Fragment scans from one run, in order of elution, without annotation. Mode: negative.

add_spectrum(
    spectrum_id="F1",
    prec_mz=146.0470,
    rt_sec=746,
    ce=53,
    ions=[(51.722, 29), (52.435, 28), (55.766, 26), (76.748, 30), (91.975, 48), (93.136, 30), (93.302, 37), (102.057, 100), (115.755, 37), (132.106, 33)]
)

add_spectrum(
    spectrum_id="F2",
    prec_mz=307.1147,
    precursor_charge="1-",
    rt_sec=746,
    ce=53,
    ions=[(55.924, 50), (94.069, 60), (145.063, 100), (201.025, 67)]
)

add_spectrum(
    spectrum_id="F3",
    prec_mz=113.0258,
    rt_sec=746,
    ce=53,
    ions=[(54.757, 11), (54.859, 11), (60.267, 12), (64.733, 11), (68.996, 100), (82.291, 12), (84.991, 14), (85.030, 18), (90.492, 11)]
)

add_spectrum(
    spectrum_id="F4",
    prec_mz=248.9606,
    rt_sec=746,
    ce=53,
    ions=[(51.320, 72), (86.546, 71), (91.973, 100), (91.978, 84), (205.442, 83)]
)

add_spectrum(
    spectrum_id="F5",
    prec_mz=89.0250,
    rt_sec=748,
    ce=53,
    ions=[(71.014, 3), (87.009, 2), (89.025, 100)]
)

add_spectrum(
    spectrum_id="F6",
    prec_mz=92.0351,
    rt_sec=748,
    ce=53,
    ions=[(72.875, 7), (77.383, 5), (89.577, 5), (92.035, 100)]
)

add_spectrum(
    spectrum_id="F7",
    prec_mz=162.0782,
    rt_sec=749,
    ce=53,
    ions=[(56.774, 24), (58.227, 23), (58.630, 21), (60.739, 25), (103.132, 26), (144.068, 44), (154.416, 26), (162.078, 100)]
)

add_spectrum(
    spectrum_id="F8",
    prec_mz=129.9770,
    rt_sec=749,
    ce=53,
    ions=[(61.988, 100), (74.956, 29), (91.057, 25)]
)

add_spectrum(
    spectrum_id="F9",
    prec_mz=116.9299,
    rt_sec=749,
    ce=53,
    ions=[(57.835, 39), (61.877, 38), (73.030, 49), (99.927, 100), (116.930, 83)]
)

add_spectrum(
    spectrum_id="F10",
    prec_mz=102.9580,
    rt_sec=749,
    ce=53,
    ions=[(57.034, 31), (59.014, 100), (73.030, 50), (80.994, 37)]
)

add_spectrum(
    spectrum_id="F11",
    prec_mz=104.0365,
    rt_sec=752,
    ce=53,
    ions=[(54.346, 9), (55.606, 9), (72.009, 48), (74.025, 100), (78.229, 9), (98.360, 10), (100.359, 10), (104.037, 44)]
)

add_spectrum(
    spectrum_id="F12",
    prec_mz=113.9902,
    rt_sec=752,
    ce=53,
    ions=[(51.507, 80), (89.068, 100), (107.141, 97)]
)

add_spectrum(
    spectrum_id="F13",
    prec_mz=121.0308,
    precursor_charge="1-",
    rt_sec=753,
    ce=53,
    ions=[(90.377, 16), (100.986, 18), (113.419, 19), (121.031, 100)]
)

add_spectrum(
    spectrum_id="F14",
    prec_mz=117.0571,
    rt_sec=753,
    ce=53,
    ions=[(61.891, 38), (71.051, 59), (72.971, 43), (99.927, 100), (117.057, 72)]
)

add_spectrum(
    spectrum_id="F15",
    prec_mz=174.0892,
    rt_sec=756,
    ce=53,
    ions=[(61.988, 100), (67.989, 4), (71.947, 4), (89.025, 5), (131.084, 34)]
)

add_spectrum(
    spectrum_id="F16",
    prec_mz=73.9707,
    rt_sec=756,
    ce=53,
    ions=[(52.280, 100), (65.873, 89), (70.924, 86), (71.353, 94)]
)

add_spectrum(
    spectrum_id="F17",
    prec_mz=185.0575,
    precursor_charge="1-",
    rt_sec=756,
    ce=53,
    ions=[(53.787, 33), (58.764, 36), (61.878, 34), (82.030, 68), (91.206, 35), (107.205, 36), (107.778, 38), (113.338, 40), (139.465, 43), (141.069, 100), (150.485, 38), (179.589, 41), (185.058, 42)]
)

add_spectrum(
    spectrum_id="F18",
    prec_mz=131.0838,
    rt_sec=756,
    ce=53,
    ions=[(85.066, 30), (109.164, 20), (131.084, 100)]
)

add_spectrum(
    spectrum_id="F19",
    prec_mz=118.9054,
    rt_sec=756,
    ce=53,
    ions=[(54.112, 96), (84.463, 94), (92.495, 89), (100.787, 92), (103.183, 100)]
)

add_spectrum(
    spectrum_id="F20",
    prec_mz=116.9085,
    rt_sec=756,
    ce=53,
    ions=[(60.036, 53), (71.051, 70), (73.030, 78), (99.926, 100), (101.082, 58)]
)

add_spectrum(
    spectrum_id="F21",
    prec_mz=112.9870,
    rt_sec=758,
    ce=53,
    ions=[(59.247, 7), (60.020, 7), (68.996, 100), (71.572, 8), (85.030, 8), (104.592, 9)]
)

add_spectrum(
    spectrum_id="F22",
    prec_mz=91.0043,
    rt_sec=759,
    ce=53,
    ions=[(61.024, 100), (74.981, 92), (80.114, 84)]
)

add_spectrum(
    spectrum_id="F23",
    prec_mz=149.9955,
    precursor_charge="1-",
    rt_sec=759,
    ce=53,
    ions=[(51.692, 33), (56.655, 35), (63.453, 33), (74.700, 39), (108.493, 44), (135.629, 39), (149.996, 100)]
)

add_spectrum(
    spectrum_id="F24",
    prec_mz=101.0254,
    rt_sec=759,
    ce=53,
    ions=[(59.014, 85), (71.014, 43), (73.030, 100), (101.026, 81)]
)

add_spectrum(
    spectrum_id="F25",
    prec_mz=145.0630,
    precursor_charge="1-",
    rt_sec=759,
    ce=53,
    ions=[(61.721, 22), (76.292, 19), (127.053, 100), (128.037, 44), (145.063, 46)]
)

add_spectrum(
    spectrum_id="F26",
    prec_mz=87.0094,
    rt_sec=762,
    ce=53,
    ions=[(71.950, 17), (72.419, 17), (76.051, 17), (87.009, 100)]
)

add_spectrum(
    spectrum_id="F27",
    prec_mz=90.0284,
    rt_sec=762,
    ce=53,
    ions=[(53.296, 4), (57.455, 4), (58.639, 3), (90.029, 100)]
)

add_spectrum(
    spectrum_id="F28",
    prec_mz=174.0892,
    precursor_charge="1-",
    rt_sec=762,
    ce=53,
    ions=[(91.973, 2), (131.048, 2), (131.084, 25), (132.088, 100)]
)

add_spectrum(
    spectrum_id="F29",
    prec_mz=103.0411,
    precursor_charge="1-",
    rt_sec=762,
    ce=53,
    ions=[(59.014, 100), (59.085, 23), (73.030, 43), (75.974, 28), (103.041, 98)]
)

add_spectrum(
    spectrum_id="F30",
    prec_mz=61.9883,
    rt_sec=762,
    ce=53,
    ions=[(61.988, 100)]
)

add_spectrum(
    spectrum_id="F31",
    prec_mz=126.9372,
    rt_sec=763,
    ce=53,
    ions=[(63.902, 21), (72.075, 21), (82.947, 100)]
)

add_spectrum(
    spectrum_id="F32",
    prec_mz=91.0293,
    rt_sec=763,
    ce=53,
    ions=[(65.078, 29), (75.291, 29), (84.390, 30), (91.029, 100)]
)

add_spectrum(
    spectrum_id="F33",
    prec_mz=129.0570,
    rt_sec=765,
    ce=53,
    ions=[(83.120, 95), (103.071, 100)]
)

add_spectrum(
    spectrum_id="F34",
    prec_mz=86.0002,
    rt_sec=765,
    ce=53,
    ions=[(86.000, 100)]
)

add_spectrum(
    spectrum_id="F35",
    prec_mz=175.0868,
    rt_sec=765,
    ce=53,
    ions=[(74.025, 3), (83.026, 3), (87.057, 2), (131.048, 3), (131.084, 28), (132.088, 100)]
)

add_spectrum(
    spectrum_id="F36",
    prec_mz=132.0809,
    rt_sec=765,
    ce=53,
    ions=[(71.014, 21), (88.041, 100), (97.868, 11), (115.005, 30)]
)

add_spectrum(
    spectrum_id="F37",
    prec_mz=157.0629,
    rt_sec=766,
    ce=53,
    ions=[(50.126, 45), (63.298, 44), (63.392, 42), (64.227, 44), (72.365, 47), (78.342, 44), (82.211, 48), (89.025, 100), (114.058, 74), (144.487, 51), (157.063, 97)]
)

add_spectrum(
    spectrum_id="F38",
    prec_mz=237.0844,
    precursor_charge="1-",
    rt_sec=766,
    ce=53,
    ions=[(55.984, 20), (57.311, 20), (58.292, 22), (58.541, 27), (60.833, 24), (61.988, 100), (77.193, 22), (87.853, 22), (110.238, 33), (132.806, 26), (170.644, 27), (171.530, 23)]
)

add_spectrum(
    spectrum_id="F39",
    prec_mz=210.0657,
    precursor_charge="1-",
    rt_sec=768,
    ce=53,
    ions=[(50.126, 76), (54.871, 71), (55.852, 65), (67.241, 95), (79.837, 86), (82.503, 71), (84.257, 80), (86.353, 74), (89.307, 100), (94.380, 76), (98.887, 82), (118.121, 87), (124.250, 83), (183.890, 87)]
)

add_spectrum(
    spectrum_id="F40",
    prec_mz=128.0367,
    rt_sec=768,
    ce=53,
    ions=[(50.053, 20), (54.428, 21), (73.778, 22), (74.171, 23), (91.231, 25), (128.037, 100)]
)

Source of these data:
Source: Rattus norvegicus
MS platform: Thermo Q Exactive Orbitrap
Study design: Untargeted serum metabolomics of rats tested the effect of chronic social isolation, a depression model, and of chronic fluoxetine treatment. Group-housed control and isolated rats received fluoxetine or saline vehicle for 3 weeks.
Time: 3 weeks treatment
Treatment: vehicle (saline)
Health: control (group housed)
Material: serum
This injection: group: Control
Dataset: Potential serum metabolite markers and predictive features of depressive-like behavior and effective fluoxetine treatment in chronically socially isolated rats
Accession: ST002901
